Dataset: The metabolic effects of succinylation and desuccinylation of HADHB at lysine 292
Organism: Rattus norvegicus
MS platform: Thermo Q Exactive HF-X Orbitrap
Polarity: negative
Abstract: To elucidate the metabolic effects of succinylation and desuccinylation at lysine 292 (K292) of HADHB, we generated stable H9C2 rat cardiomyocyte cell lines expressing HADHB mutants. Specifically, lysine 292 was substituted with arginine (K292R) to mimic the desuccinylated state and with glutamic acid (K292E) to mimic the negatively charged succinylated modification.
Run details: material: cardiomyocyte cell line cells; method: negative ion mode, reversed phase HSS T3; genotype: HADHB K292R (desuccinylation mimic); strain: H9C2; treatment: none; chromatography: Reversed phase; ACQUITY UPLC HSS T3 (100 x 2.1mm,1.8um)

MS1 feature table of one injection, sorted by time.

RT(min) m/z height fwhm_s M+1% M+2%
1.47 316.954 4.2e5 11 - -
1.47 210.909 4.1e5 5 - -
1.49 323.008 6.0e5 7 - -
1.49 121.039 4.7e5 14 - -
1.50 282.957 1.7e6 21 - -
1.50 169.061 1.5e6 14 - -
1.50 376.118 1.1e6 11 - -
1.50 401.111 9.2e5 9 - -
1.50 424.976 7.3e5 34 - -
1.50 387.027 7.2e5 20 - -
1.50 261.008 5.6e5 8 - -
1.50 173.045 5.6e5 5 - -
1.50 110.035 5.0e5 11 - -
1.50 156.916 4.7e5 7 - -
1.51 266.090 2.7e6 9 - -
1.51 463.113 1.4e6 8 - -
1.51 87.044 1.1e6 21 - -
1.51 92.010 7.7e5 17 - -
1.51 147.066 4.8e5 14 - -
1.51 91.028 4.5e5 16 - -
1.52 364.067 3.9e6 8 - -
1.52 380.933 5.1e5 12 - -
1.52 82.029 5.1e5 23 - -
1.52 159.893 4.9e5 14 - -
1.54 178.962 1.6e6 27 - -
1.54 97.029 9.1e5 37 - -
1.54 197.042 7.8e5 28 - -
1.54 280.979 7.3e5 21 - -
1.54 171.093 5.6e5 20 - -
1.54 179.975 5.2e5 16 - -
1.54 474.785 5.2e5 4 - -
1.54 356.121 4.7e5 5 - -
1.54 156.932 4.6e5 9 - -
1.54 94.980 4.0e5 9 - -
1.55 96.951 6.0e5 25 - -
1.55 97.219 5.5e5 8 - -
1.55 148.043 5.3e5 6 - -
1.55 279.232 4.9e5 10 - -
1.55 113.060 4.3e5 22 - -
1.56 151.042 3.2e6 10 - -
1.56 305.068 2.4e6 19 27 -
1.56 253.031 6.4e5 7 - -
1.56 621.974 5.9e5 6 - -
1.56 613.144 5.3e5 7 - -
1.57 324.961 9.7e5 9 - -
1.57 96.986 4.9e5 7 - -
1.57 109.028 4.3e5 9 - -
1.59 83.024 5.4e6 23 - -
1.59 112.998 7.0e5 7 - -
1.59 136.051 6.6e5 8 - -
1.59 463.998 6.4e5 49 - -
1.59 260.893 4.8e5 11 - -
1.59 297.242 4.8e5 17 - -
1.59 404.999 4.7e5 16 - -
1.59 187.060 4.6e5 7 - -
1.60 146.965 5.5e5 8 - -
1.60 200.944 5.4e5 14 - -
1.60 136.039 4.2e5 9 - -
1.61 213.185 4.8e5 37 - -
1.61 139.039 4.4e5 3 - -
1.62 594.876 4.6e5 10 - -
1.62 163.075 4.4e5 11 - -
1.62 168.990 4.1e5 5 - -
1.64 588.074 4.6e5 6 - -
1.65 114.019 1.7e6 48 - -
1.65 166.050 7.6e5 35 - -
1.65 174.946 5.8e5 33 - -
1.65 627.920 5.1e5 5 - -
1.65 115.058 5.0e5 7 - -
1.65 254.902 4.8e5 5 - -
1.65 308.976 4.5e5 11 - -
1.65 210.909 4.5e5 5 - -
1.66 180.989 4.2e5 9 - -
1.67 96.008 1.0e6 44 - -
1.67 140.034 7.2e5 36 - -
1.67 523.949 7.2e5 7 - -
1.67 388.014 6.2e5 11 - -
1.67 156.932 4.7e5 7 - -
1.67 282.456 4.7e5 7 - -
1.69 576.910 1.3e6 17 - -
1.69 113.034 1.1e6 39 - -
1.69 84.008 9.5e5 33 - -
1.69 90.019 5.3e5 5 - -
1.69 118.926 4.5e5 13 - -
1.69 150.055 4.5e5 7 - -
1.69 100.039 4.3e5 20 - -
1.69 231.044 4.2e5 6 - -
1.70 89.995 1.1e6 28 - -
1.70 94.980 5.3e5 15 - -
1.71 214.071 1.1e6 7 - -
1.71 196.060 6.8e5 11 - -
1.71 329.082 6.1e5 8 - -
1.71 431.169 4.8e5 4 - -
1.71 225.030 4.3e5 7 - -
1.72 190.026 6.6e5 20 - -
1.72 185.056 4.4e5 10 - -
1.74 328.078 1.6e6 12 - -
1.74 361.485 8.9e5 13 - -
1.74 279.989 8.3e5 10 - -
1.74 303.067 6.6e5 12 - -
1.74 112.941 5.3e5 7 - -
1.74 173.117 5.3e5 6 - -
1.74 284.090 5.0e5 4 - -
1.74 695.021 4.8e5 7 - -
1.74 156.029 4.3e5 15 - -
1.75 262.048 4.5e6 10 - -
1.75 341.989 2.1e6 10 - -
1.75 202.045 5.6e5 10 - -
1.75 279.232 5.1e5 28 - -
1.75 183.035 5.1e5 9 - -
1.75 156.916 5.1e5 9 - -
1.76 180.066 2.3e6 10 23 -
1.76 723.975 8.8e5 10 - -
1.76 127.050 8.4e5 25 - -
1.76 329.150 8.1e5 7 - -
1.76 399.946 5.9e5 9 - -
1.76 281.985 5.5e5 13 - -
1.76 363.970 5.3e5 8 - -
1.76 138.134 5.2e5 29 - -
1.76 198.076 5.0e5 10 - -
1.77 147.044 4.9e6 10 11 -
1.77 366.032 1.6e6 13 - -
1.77 471.090 1.1e6 7 - -
1.77 409.090 9.4e5 5 - -
1.77 433.135 9.4e5 9 - -
1.77 276.085 9.0e5 9 - -
1.77 343.986 7.4e5 10 - -
1.77 410.080 5.5e5 19 - -
1.77 300.004 4.8e5 5 - -
1.77 282.251 4.6e5 4 - -
1.77 361.989 4.6e5 9 - -
1.77 186.865 4.4e5 15 - -
1.77 256.875 4.0e5 7 - -
1.79 200.047 2.3e6 9 - -
1.79 304.033 1.1e6 10 - -
1.79 102.027 9.9e5 179 - -
1.79 263.051 6.4e5 7 - -
1.79 262.070 4.2e5 4 - -
1.80 116.034 2.4e6 83 - -
1.80 173.045 5.0e5 31 - -
1.80 118.926 4.9e5 8 - -
1.80 160.060 4.4e5 7 - -
1.80 144.991 4.4e5 19 - -
1.80 349.972 4.2e5 7 - -
1.81 147.011 5.6e5 15 - -
1.81 126.019 5.3e5 60 - -
1.81 130.951 4.6e5 13 - -
1.81 136.039 4.3e5 29 - -
1.81 91.003 4.1e5 10 - -
1.82 293.054 1.1e6 9 - -
1.82 123.008 7.6e5 124 - -
1.82 126.030 5.7e5 42 - -
1.82 155.034 5.2e5 31 - -
1.82 295.050 4.8e5 7 - -
1.82 318.876 4.4e5 10 - -
1.82 567.960 4.0e5 9 - -
1.83 125.035 1.2e6 16 - -
1.83 277.060 9.3e5 7 - -
1.83 241.083 6.2e5 8 - -
1.83 165.067 4.7e5 5 - -
1.83 157.061 4.6e5 11 - -
1.83 135.049 4.4e5 9 - -
1.83 323.436 4.2e5 6 - -
1.83 156.932 4.0e5 8 - -
1.85 119.038 7.0e5 12 - -
1.85 134.893 4.3e5 19 - -
1.85 156.894 4.2e5 22 - -
1.86 223.018 3.8e6 53 - -
1.86 199.018 4.3e5 15 - -
1.86 185.056 4.0e5 5 - -
1.86 545.980 4.0e5 4 - -
1.87 171.027 1.4e6 32 - -
1.87 283.954 1.2e6 21 - -
1.87 215.982 1.0e6 34 - -
1.87 199.059 7.3e5 12 - -
1.88 160.892 4.9e5 36 - -
1.88 96.981 4.6e5 11 - -
1.88 150.055 4.2e5 7 - -
1.90 83.024 4.5e6 6 - -
1.90 173.117 6.0e5 8 - -
1.90 301.071 5.5e5 6 - -
1.90 154.050 4.9e5 30 - -
1.90 146.965 4.3e5 27 - -
1.91 131.034 2.5e6 272 - -
1.91 305.022 2.0e6 24 - -
1.91 364.959 6.4e5 21 - -
1.91 121.038 6.3e5 44 - -
1.91 238.928 5.2e5 23 - -
1.91 595.890 4.4e5 7 - -
1.91 103.002 4.2e5 5 - -
1.92 198.975 8.7e5 35 - -
1.92 137.071 8.2e5 13 - -
1.92 91.028 6.7e5 17 - -
1.92 123.019 4.1e5 5 - -
1.93 195.810 6.5e5 12 - -
1.95 94.924 5.8e6 90 - -
1.95 265.093 2.9e6 6 - -
1.95 640.905 6.8e5 25 - -
1.96 282.956 1.5e6 19 - -
1.96 549.953 8.3e5 33 - -
